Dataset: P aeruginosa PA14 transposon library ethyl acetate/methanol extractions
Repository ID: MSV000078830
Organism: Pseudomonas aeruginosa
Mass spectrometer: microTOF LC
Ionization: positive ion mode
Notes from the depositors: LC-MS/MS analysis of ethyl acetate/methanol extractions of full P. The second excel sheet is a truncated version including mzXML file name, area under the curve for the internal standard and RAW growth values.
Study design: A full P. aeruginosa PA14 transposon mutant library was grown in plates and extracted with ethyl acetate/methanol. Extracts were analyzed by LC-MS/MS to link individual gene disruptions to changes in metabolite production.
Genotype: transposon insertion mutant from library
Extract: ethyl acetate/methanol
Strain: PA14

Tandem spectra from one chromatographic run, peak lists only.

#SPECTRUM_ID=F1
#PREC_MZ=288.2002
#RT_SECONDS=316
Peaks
130.0687 = 3
131.0665 = 4
142.0591 = 3
143.0714 = 4
146.0633 = 6
147.0698 = 17
159.0731 = 5
161.0480 = 3
174.0492 = 3
175.0633 = 39
176.0594 = 4
184.0732 = 4
186.0534 = 40
187.0429 = 2
188.0641 = 14
188.1781 = 2
189.0719 = 9
201.0742 = 5
202.0907 = 5
216.0994 = 4
286.1824 = 73
288.1972 = 100

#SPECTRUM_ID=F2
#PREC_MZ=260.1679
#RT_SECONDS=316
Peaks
133.0517 = 6
146.0642 = 5
147.0687 = 10
158.0609 = 7
159.0562 = 4
170.1191 = 7
175.0631 = 55
176.0649 = 4
186.1087 = 6
187.1101 = 8
188.0683 = 7
229.1085 = 5
246.1045 = 5
258.1585 = 10
260.1676 = 100

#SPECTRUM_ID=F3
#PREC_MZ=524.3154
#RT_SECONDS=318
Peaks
129.0530 = 3
135.0591 = 3
153.1273 = 8
155.1335 = 3
169.0488 = 11
171.1407 = 8
185.0091 = 3
187.0626 = 7
209.0918 = 5
211.1306 = 96
212.1371 = 6
245.1056 = 5
246.0846 = 3
287.1325 = 5
357.1882 = 100
358.2034 = 10
381.1418 = 4
381.2601 = 75
382.2595 = 9
423.2657 = 4
433.2529 = 6
468.7391 = 3

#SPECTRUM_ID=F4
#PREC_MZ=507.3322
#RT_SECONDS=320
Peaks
71.0049 = 4
71.0479 = 4
83.0828 = 4
86.0342 = 3
93.0661 = 5
95.0885 = 5
97.0620 = 5
101.0714 = 4
115.0793 = 4
135.1154 = 16
153.1279 = 100
154.1311 = 12
155.1336 = 4
163.1502 = 4
165.0855 = 5
171.1391 = 35
172.1433 = 4
246.1148 = 3
270.1869 = 5
421.2171 = 3
507.3275 = 42

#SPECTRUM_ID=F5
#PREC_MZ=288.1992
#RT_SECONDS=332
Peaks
146.0640 = 11
147.0676 = 9
156.0877 = 4
158.0610 = 4
159.0705 = 10
168.0802 = 6
172.0787 = 5
175.0644 = 34
176.0766 = 7
184.0795 = 6
186.0589 = 30
187.0651 = 6
188.0722 = 13
189.0772 = 5
198.0875 = 7
200.0744 = 11
201.0863 = 5
202.0859 = 6
214.0802 = 6
270.1763 = 6
286.1845 = 51
288.2012 = 100

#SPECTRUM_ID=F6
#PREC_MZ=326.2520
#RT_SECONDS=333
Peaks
81.0649 = 10
85.0967 = 8
119.0169 = 8
159.0752 = 20
160.0789 = 7
168.0802 = 7
172.0793 = 30
173.0820 = 12
174.0830 = 6
184.0760 = 21
190.0251 = 6
198.0695 = 6
199.0802 = 9
210.0885 = 7
236.0985 = 5
242.1606 = 5
245.1157 = 5
249.1038 = 6
263.1191 = 5
326.2478 = 100

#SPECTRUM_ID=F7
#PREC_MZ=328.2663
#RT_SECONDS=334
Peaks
94.0649 = 4
98.9742 = 5
149.0105 = 4
159.0731 = 17
160.0688 = 14
168.0803 = 4
170.0612 = 3
172.0804 = 13
173.0921 = 6
183.0691 = 4
184.0790 = 10
185.0824 = 9
186.0979 = 4
202.0910 = 5
203.0891 = 4
209.0827 = 4
217.1035 = 4
221.1049 = 3
245.1059 = 4
271.0993 = 5
326.2516 = 61
328.2678 = 100

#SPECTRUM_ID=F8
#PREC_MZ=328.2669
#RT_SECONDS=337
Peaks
109.0607 = 6
140.9901 = 5
159.0662 = 11
160.0750 = 5
167.0040 = 6
168.0802 = 5
172.0788 = 19
174.0885 = 6
177.0731 = 6
184.0765 = 24
185.0777 = 14
186.0883 = 10
186.2220 = 6
199.0667 = 6
213.0826 = 5
219.0615 = 5
227.0678 = 6
289.1217 = 6
309.0782 = 7
326.2499 = 42
326.3817 = 9
328.2639 = 100

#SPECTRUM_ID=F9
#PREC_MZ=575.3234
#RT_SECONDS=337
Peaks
104.9987 = 5
189.0072 = 5
213.1114 = 6
233.1148 = 15
302.1802 = 6
308.1824 = 8
314.2096 = 7
379.1686 = 100
380.1715 = 12
381.1568 = 6
407.1993 = 28
492.7211 = 5
505.7673 = 7

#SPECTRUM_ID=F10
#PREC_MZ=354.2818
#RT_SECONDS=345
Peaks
128.0556 = 7
154.9826 = 6
159.0717 = 8
167.1393 = 7
172.0791 = 53
173.0829 = 11
174.0913 = 7
186.0913 = 34
189.9546 = 11
202.0908 = 7
310.2220 = 5
313.3060 = 7
354.2844 = 100

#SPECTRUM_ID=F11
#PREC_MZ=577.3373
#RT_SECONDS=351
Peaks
104.9923 = 11
116.9952 = 10
149.0184 = 8
188.0709 = 5
215.0934 = 7
233.1210 = 19
261.1586 = 7
275.1132 = 6
286.1758 = 5
300.1893 = 7
301.0072 = 8
379.1723 = 100
380.1619 = 12
397.1771 = 5
407.2010 = 51
408.2047 = 5
519.2606 = 5
575.4201 = 7

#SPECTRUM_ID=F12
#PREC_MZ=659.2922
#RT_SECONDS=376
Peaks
253.0538 = 2
391.1662 = 9
393.0849 = 2
394.0966 = 3
659.2866 = 100

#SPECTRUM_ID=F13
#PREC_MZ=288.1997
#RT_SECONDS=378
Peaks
130.0616 = 5
146.0633 = 7
148.0704 = 9
159.0712 = 10
172.0788 = 6
175.0611 = 26
176.0630 = 11
183.0519 = 7
184.0796 = 5
186.0558 = 30
187.0667 = 6
188.0707 = 11
190.0867 = 10
199.1027 = 6
200.0753 = 6
201.0751 = 8
226.1179 = 7
241.1401 = 5
256.1146 = 6
286.1785 = 30
288.2005 = 100

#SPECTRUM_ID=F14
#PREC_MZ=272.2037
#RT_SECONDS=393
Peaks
116.0658 = 5
146.0601 = 6
159.0664 = 25
160.0704 = 5
172.0747 = 10
175.0595 = 20
184.0759 = 21
185.0782 = 16
186.0915 = 14
198.0959 = 6
199.1020 = 5
212.1069 = 7
270.1797 = 37
272.2011 = 100

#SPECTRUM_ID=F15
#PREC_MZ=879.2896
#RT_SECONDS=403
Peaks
116.0532 = 11
158.9637 = 5
172.1127 = 44
242.9237 = 4
243.9382 = 4
259.0698 = 4
286.0252 = 9
288.0208 = 3
315.2308 = 3
379.9733 = 4
395.1608 = 4
430.9041 = 5
471.0992 = 100
471.3921 = 5
472.1007 = 28
473.1019 = 55
474.0919 = 6
475.1013 = 6
486.2450 = 3
553.3530 = 3
709.5483 = 3
730.1047 = 4

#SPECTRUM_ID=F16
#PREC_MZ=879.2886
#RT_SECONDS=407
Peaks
116.0547 = 7
128.1429 = 2
172.1161 = 21
173.1204 = 1
268.0276 = 2
286.0352 = 7
288.0393 = 1
471.1069 = 100
472.1071 = 18
473.1048 = 44
474.1044 = 9
475.0976 = 4

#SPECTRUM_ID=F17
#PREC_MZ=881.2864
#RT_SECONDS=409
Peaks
116.0534 = 8
128.1433 = 2
172.1172 = 22
173.1221 = 2
270.0278 = 1
286.0412 = 4
287.0399 = 1
288.0300 = 4
395.1553 = 1
471.1024 = 100
472.1059 = 21
473.1023 = 55
474.1051 = 13
475.0998 = 5

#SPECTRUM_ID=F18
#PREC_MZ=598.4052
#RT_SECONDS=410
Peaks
149.1340 = 8
156.1266 = 9
177.1653 = 7
200.0740 = 10
239.2319 = 7
259.0902 = 6
271.1815 = 8
282.1870 = 5
296.9269 = 5
312.1884 = 6
314.2179 = 7
323.1975 = 8
339.2902 = 6
340.6628 = 11
364.2591 = 5
426.2193 = 7
441.2198 = 6
498.2660 = 5
515.2844 = 5
525.4338 = 7
577.4721 = 14
596.2939 = 100

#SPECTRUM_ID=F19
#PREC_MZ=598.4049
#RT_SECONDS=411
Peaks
97.1056 = 4
107.0857 = 7
213.1479 = 4
226.9450 = 4
315.2490 = 10
329.2544 = 6
339.2866 = 6
340.2765 = 5
359.1562 = 4
376.3174 = 4
377.1959 = 4
418.2306 = 5
420.1883 = 4
442.2125 = 4
497.2836 = 7
596.2961 = 100
598.3979 = 67

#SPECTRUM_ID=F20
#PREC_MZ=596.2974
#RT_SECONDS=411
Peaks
133.0881 = 5
144.0793 = 8
172.1116 = 7
173.0747 = 5
265.2527 = 6
286.1853 = 7
314.2086 = 5
339.2931 = 6
446.2700 = 7
460.3846 = 7
497.2775 = 12
498.2861 = 7
511.3719 = 5
537.0272 = 5
596.2949 = 100

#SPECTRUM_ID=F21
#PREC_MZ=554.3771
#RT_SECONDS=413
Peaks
270.1774 = 9
289.1930 = 5
295.1600 = 9
296.2382 = 6
412.7762 = 5
511.4043 = 5
551.3964 = 16
552.4004 = 14
554.3760 = 100

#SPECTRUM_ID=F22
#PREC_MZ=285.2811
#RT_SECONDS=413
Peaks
81.0653 = 16
146.0611 = 16
147.0743 = 17
159.0714 = 34
171.0691 = 21
172.0811 = 32
174.0527 = 35
175.0653 = 70
176.0742 = 12
181.1257 = 12
183.0698 = 24
185.0935 = 13
186.0553 = 100
187.0597 = 57
188.0687 = 34
198.0973 = 23
200.0745 = 18

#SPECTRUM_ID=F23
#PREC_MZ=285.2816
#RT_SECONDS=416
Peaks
81.0711 = 31
129.0609 = 20
146.0673 = 43
147.0722 = 30
160.0717 = 14
163.1510 = 26
168.0810 = 23
172.0743 = 33
175.0675 = 86
176.0659 = 25
177.0654 = 24
184.0805 = 57
186.0602 = 100
187.0589 = 31
188.0736 = 83
197.0760 = 15
198.0885 = 36
199.0887 = 25
200.0733 = 57
202.0919 = 33
270.1148 = 14

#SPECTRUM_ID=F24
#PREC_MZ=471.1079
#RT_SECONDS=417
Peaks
116.0515 = 20
117.0707 = 7
172.1157 = 100
173.1174 = 13
236.0394 = 8
269.1292 = 6
284.0224 = 11
286.0414 = 12
288.2167 = 6
305.1122 = 8
335.2621 = 8
339.4184 = 6
368.3478 = 8
427.3114 = 13
469.3600 = 11
471.1053 = 14

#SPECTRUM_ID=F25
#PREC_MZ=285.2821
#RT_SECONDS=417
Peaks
110.1015 = 24
116.0522 = 18
146.0526 = 19
159.0701 = 49
160.0384 = 17
161.0561 = 21
169.0814 = 18
174.0518 = 25
175.0645 = 74
176.0902 = 19
183.0688 = 25
184.0752 = 17
186.0543 = 96
187.0577 = 62
188.0668 = 100
189.0803 = 26
196.0738 = 24
198.0933 = 32
202.0816 = 18
203.0978 = 21
212.1165 = 18
226.1196 = 18

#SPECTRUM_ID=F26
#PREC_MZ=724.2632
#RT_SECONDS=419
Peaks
302.9918 = 3
359.0500 = 9
361.0397 = 7
382.1523 = 2
399.0713 = 5
415.1003 = 8
416.1036 = 3
417.0968 = 4
433.1076 = 3
435.1201 = 3
549.2000 = 3
627.1699 = 5
628.1819 = 2
667.2021 = 15
668.1985 = 3
669.1966 = 4
683.2313 = 100
684.2341 = 24
685.2281 = 43
686.2267 = 13
687.2281 = 3
721.3524 = 4

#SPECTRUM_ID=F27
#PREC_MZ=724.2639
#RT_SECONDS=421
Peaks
216.1465 = 4
241.1896 = 5
263.0883 = 5
279.1147 = 8
302.9897 = 4
361.0446 = 8
369.0584 = 4
399.0846 = 5
414.0320 = 5
423.0170 = 4
435.1439 = 4
611.1445 = 4
627.1771 = 8
629.1831 = 4
667.2036 = 9
668.2031 = 6
669.2076 = 11
683.2336 = 100
684.2375 = 37
685.2429 = 25
686.2385 = 7
721.3626 = 7

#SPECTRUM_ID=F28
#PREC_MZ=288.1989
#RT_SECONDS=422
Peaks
147.0715 = 8
158.0596 = 10
162.0529 = 8
173.0753 = 5
175.0604 = 62
176.0652 = 7
184.0868 = 8
186.0609 = 33
187.0580 = 12
188.0732 = 13
189.0774 = 6
198.0876 = 6
200.0663 = 10
201.0593 = 10
202.0910 = 5
214.0897 = 7
286.1798 = 61
288.2030 = 100

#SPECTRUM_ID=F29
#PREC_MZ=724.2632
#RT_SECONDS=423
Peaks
223.0452 = 4
226.9541 = 3
279.1116 = 3
333.0363 = 4
349.0617 = 2
359.0402 = 9
381.0669 = 4
383.0753 = 2
399.0778 = 7
401.0734 = 3
433.1268 = 2
549.2040 = 3
611.1403 = 3
627.1681 = 5
667.2044 = 10
668.1850 = 4
669.2065 = 6
670.1890 = 2
683.2332 = 100
684.2350 = 22
685.2313 = 38
686.2335 = 11

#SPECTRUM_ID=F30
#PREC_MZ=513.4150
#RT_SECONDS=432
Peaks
116.0591 = 5
158.9596 = 7
172.1154 = 34
176.0733 = 7
226.9618 = 5
240.9220 = 9
242.1504 = 7
258.1483 = 9
270.1969 = 5
289.2132 = 5
312.1898 = 8
471.1102 = 11
473.1057 = 4
475.3033 = 4
511.5086 = 5
513.4137 = 100

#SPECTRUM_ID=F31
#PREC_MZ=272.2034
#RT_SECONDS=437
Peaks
158.0600 = 4
159.0668 = 55
160.0723 = 10
168.1039 = 4
170.0517 = 5
172.0768 = 13
173.0825 = 6
175.0627 = 5
183.0679 = 6
184.0760 = 19
185.0801 = 22
186.0913 = 17
187.0838 = 5
198.0952 = 7
200.0649 = 6
213.1100 = 6
214.1255 = 5
249.9279 = 4
270.1871 = 51
272.2002 = 100

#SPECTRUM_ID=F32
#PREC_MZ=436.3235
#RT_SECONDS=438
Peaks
183.1541 = 43
327.0939 = 91
337.1890 = 43
357.1645 = 62
380.2634 = 100
421.3040 = 45
433.3418 = 40

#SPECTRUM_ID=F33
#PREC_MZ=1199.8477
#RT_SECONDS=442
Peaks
537.3985 = 100
538.3994 = 23
539.3980 = 6
540.3975 = 1
685.4392 = 14
686.4418 = 6

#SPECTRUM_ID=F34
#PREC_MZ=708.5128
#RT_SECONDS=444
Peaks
327.0948 = 7
328.1486 = 10
363.1700 = 14
383.1432 = 8
439.2156 = 36
440.2052 = 6
441.3331 = 9
495.2704 = 100
496.2719 = 21
551.3181 = 32
552.3452 = 6
607.3950 = 65
608.4003 = 21
618.8130 = 18
663.4650 = 28
664.4943 = 5
687.4719 = 9

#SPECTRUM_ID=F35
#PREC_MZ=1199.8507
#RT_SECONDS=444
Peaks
537.3999 = 100
538.4016 = 22
539.4019 = 7
540.4003 = 1
685.4426 = 11
686.4439 = 5
687.4479 = 1

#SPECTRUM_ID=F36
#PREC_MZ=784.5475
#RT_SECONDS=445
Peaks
118.1225 = 9
122.0984 = 100
123.0984 = 15
124.0968 = 17
240.9737 = 4
270.1890 = 5
341.2090 = 6
495.2229 = 5
540.3916 = 4
551.3379 = 5
607.3917 = 7
713.4175 = 5

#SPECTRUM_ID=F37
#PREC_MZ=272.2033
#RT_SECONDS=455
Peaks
145.0538 = 6
148.9878 = 9
159.0709 = 34
160.0779 = 14
168.0811 = 6
172.0799 = 40
173.0793 = 8
184.0753 = 36
185.0871 = 22
186.0925 = 21
187.0994 = 6
199.1037 = 7
205.0844 = 5
242.0826 = 4
270.1905 = 49
272.2033 = 100

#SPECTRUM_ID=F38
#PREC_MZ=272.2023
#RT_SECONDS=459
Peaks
128.9518 = 10
142.8277 = 7
147.0667 = 7
158.0611 = 5
159.0672 = 36
162.0610 = 7
168.0720 = 7
172.0728 = 4
174.0939 = 6
175.0643 = 5
184.0756 = 43
185.0816 = 12
186.1030 = 6
188.0970 = 4
198.0966 = 5
244.1388 = 6
270.1866 = 50
270.3232 = 4
272.2057 = 100

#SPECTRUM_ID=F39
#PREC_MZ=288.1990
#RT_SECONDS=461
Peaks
129.0675 = 6
130.0615 = 10
134.0610 = 7
146.0604 = 8
147.0714 = 14
159.0695 = 10
162.0559 = 7
174.0525 = 6
175.0622 = 60
176.0591 = 11
184.0795 = 14
186.0530 = 30
188.0720 = 27
189.0773 = 11
190.0778 = 6
198.0922 = 8
200.0800 = 9
201.0782 = 8
202.0818 = 7
230.2002 = 6
286.1832 = 52
288.1997 = 100

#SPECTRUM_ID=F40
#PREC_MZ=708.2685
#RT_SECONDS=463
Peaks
299.0281 = 6
317.0363 = 8
319.0320 = 5
333.0584 = 5
383.0836 = 8
385.0819 = 4
415.1102 = 5
417.1210 = 6
433.1240 = 8
435.1227 = 3
651.2057 = 14
652.2034 = 6
653.2057 = 6
667.2421 = 100
667.7528 = 4
668.2438 = 38
668.7438 = 6
669.2345 = 43
670.2385 = 11
671.2206 = 5
685.2557 = 8
686.2554 = 3

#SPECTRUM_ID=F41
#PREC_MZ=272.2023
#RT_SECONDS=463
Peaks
88.0746 = 4
121.0919 = 5
159.0708 = 28
168.0811 = 6
172.0766 = 20
175.0642 = 3
184.0771 = 18
185.0792 = 15
186.0892 = 5
187.0938 = 5
188.0716 = 4
198.0927 = 5
199.1037 = 6
215.1396 = 5
270.1849 = 34
270.2931 = 4
272.2025 = 100

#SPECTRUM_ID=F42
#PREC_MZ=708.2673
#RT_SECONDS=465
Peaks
279.1201 = 6
299.0254 = 8
301.0219 = 6
315.0535 = 6
383.0843 = 17
385.0793 = 5
415.1113 = 8
433.1143 = 8
435.1219 = 7
461.0807 = 5
595.1434 = 6
611.1742 = 7
651.2056 = 17
652.2120 = 13
653.2033 = 13
667.2399 = 100
668.2369 = 35
668.7314 = 7
669.2341 = 58
670.2296 = 20
671.2195 = 5
708.2744 = 5

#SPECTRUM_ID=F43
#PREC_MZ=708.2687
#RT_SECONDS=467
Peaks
158.9589 = 15
226.9592 = 9
237.0972 = 9
271.0766 = 7
299.0285 = 7
317.0212 = 8
333.0452 = 9
357.0322 = 8
379.9109 = 11
384.0846 = 7
399.1019 = 8
415.1157 = 8
505.4058 = 7
595.1544 = 12
613.1439 = 9
651.2052 = 13
667.2330 = 100
668.2326 = 26
669.2223 = 33
670.2347 = 18
672.2344 = 11
685.2412 = 15

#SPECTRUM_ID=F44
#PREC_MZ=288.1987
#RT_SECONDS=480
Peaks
146.0687 = 7
159.0680 = 19
163.0530 = 5
174.0558 = 23
175.0650 = 34
176.0741 = 13
185.0719 = 6
186.0576 = 24
188.0740 = 9
190.0872 = 7
198.1015 = 6
200.0848 = 7
202.0860 = 7
203.0987 = 5
226.1089 = 7
286.1812 = 36
288.1996 = 100

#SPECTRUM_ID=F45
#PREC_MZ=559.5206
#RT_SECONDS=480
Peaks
90.9752 = 8
216.9350 = 5
281.2908 = 4
288.1902 = 6
302.1811 = 7
355.0628 = 7
505.2957 = 8
517.3603 = 5
523.6428 = 6
537.4146 = 4
556.4937 = 4
557.4890 = 5
559.5201 = 100

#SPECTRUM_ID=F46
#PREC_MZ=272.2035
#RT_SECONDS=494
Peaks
159.0676 = 53
160.0692 = 9
162.0511 = 14
165.9777 = 10
168.0784 = 21
172.0776 = 42
173.0878 = 11
184.0745 = 68
185.0822 = 50
186.0960 = 27
198.0993 = 7
212.1146 = 12
214.1246 = 9
233.8487 = 9
270.1845 = 100

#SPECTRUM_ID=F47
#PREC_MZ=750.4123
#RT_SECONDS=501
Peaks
90.9748 = 2
174.9334 = 3
203.1797 = 4
226.9523 = 6
251.1123 = 2
291.2115 = 2
317.0405 = 4
331.1432 = 2
387.1867 = 3
404.9377 = 3
430.9110 = 2
449.1440 = 2
489.2036 = 3
631.4590 = 3
653.3251 = 5
693.3389 = 5
694.3489 = 4
709.3851 = 100
710.3843 = 39
711.3834 = 40
712.3792 = 8
750.4167 = 3

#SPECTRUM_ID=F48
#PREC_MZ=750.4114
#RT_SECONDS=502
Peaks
190.1651 = 2
226.9463 = 2
357.2621 = 2
387.2062 = 3
403.1814 = 2
430.9052 = 2
441.2910 = 2
571.2354 = 2
631.4234 = 2
632.4309 = 2
633.4966 = 2
653.3229 = 3
679.4321 = 2
693.3528 = 5
694.3443 = 3
695.3517 = 2
695.4809 = 2
696.3341 = 2
709.3826 = 100
710.3801 = 36
711.3740 = 40
712.3836 = 10

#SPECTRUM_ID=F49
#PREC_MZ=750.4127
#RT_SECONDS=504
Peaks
90.9683 = 2
226.9512 = 2
269.1071 = 2
387.2055 = 3
401.1850 = 3
441.2896 = 2
447.1479 = 2
487.1731 = 2
521.2197 = 2
653.3008 = 4
654.3318 = 2
693.3523 = 9
694.3370 = 4
695.3553 = 4
696.3528 = 3
705.4924 = 2
709.3788 = 100
710.3851 = 42
711.3768 = 45
712.3804 = 14
713.3734 = 3
735.0789 = 2

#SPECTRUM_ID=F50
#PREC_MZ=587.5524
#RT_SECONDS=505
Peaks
158.9670 = 57
166.1017 = 51
175.9541 = 43
202.1079 = 39
226.9512 = 100
230.9346 = 55
243.9481 = 47
292.1681 = 45
299.2050 = 43
301.2373 = 43
357.1527 = 37
547.4010 = 63
585.4864 = 45

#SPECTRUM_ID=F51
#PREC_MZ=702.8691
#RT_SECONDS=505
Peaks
90.9805 = 3
122.1027 = 3
158.9637 = 22
159.0313 = 4
159.9812 = 4
226.9518 = 100
228.9598 = 6
294.9372 = 5
311.2656 = 3
328.2249 = 5
342.2295 = 6
362.9228 = 15
401.9269 = 4
430.9172 = 4
559.8647 = 5
566.8849 = 4
646.3650 = 4

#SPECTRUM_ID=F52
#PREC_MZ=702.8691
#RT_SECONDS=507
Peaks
90.9799 = 3
158.9634 = 14
159.9624 = 2
202.0991 = 2
213.1477 = 2
226.9526 = 100
227.9535 = 2
228.9533 = 2
294.9332 = 11
298.9078 = 2
362.9254 = 18
366.8922 = 2
430.9164 = 4
431.9333 = 2
459.2221 = 3
494.9711 = 2
498.9215 = 2
566.8857 = 3

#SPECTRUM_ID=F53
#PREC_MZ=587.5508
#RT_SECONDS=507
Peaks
158.9672 = 4
201.8545 = 5
234.1816 = 11
385.1729 = 9
406.8241 = 5
529.4752 = 4
543.3823 = 5
546.3881 = 5
554.3737 = 4
584.3658 = 8
587.5472 = 100

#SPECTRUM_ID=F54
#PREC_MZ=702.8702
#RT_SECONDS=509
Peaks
90.9759 = 8
158.9631 = 16
160.9992 = 2
226.9510 = 100
227.9558 = 4
228.9537 = 3
231.9341 = 3
237.7856 = 3
270.1966 = 3
294.9366 = 11
362.9216 = 21
364.9419 = 3
430.9025 = 14
480.1093 = 3
481.5490 = 3
566.8992 = 3
645.3679 = 2

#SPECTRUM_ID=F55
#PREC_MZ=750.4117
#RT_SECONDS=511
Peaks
156.9331 = 7
201.1406 = 11
226.9430 = 12
251.0999 = 8
288.1956 = 7
321.2543 = 7
401.1885 = 11
459.2653 = 6
521.2053 = 11
525.4371 = 7
653.3610 = 7
655.3107 = 7
693.3528 = 7
693.7485 = 13
694.3372 = 7
695.3417 = 10
709.3871 = 100
709.7772 = 4
710.3842 = 30
710.7756 = 8
711.3823 = 79
712.3723 = 18

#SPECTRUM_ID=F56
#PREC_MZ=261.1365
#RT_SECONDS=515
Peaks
146.0523 = 45
174.0488 = 22
175.0603 = 100
248.1381 = 22
